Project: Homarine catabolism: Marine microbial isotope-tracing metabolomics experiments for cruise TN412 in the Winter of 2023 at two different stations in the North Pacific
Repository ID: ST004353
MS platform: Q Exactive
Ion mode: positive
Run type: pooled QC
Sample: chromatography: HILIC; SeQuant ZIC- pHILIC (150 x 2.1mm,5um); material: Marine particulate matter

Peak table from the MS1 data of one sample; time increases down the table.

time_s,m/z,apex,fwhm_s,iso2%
737,137.984,6.4e4,8,-
737,167.034,3.3e4,14,-
737,193.082,3.1e4,7,-
738,155.043,1.4e5,12,-
738,215.064,1.4e5,11,-
738,177.025,5.6e4,10,-
738,340.036,3.2e4,10,-
738,134.081,2.9e4,7,-
738,136.950,3.4e4,10,-
738,171.017,2.4e4,11,-
739,91.055,1.2e5,5,-
739,212.074,6.7e4,10,-
739,72.045,3.6e4,17,-
739,178.071,2.6e4,16,-
740,664.117,2.7e4,12,-
740,218.139,2.7e4,9,-
741,168.044,3.5e4,7,-
741,218.936,2.6e4,22,-
742,278.903,3.3e4,14,-
742,155.982,2.4e4,30,-
743,87.045,6.4e4,10,-
743,178.903,4.2e4,31,-
743,60.058,3.8e4,7,-
743,268.893,3.2e4,21,-
744,86.061,1.9e5,48,-
744,203.956,4.0e4,17,-
744,139.027,4.0e4,23,-
744,290.035,3.2e4,31,-
745,162.929,1.5e5,32,-
745,370.052,6.8e4,10,-
745,77.039,4.4e4,15,-
745,140.959,2.3e4,23,-
746,348.071,2.2e5,12,-
746,62.982,1.6e5,64,-
746,96.958,1.3e5,26,-
746,202.922,1.0e5,29,-
746,137.984,8.4e4,22,-
746,166.063,7.4e4,12,-
746,122.007,5.2e4,28,-
746,186.944,4.7e4,18,-
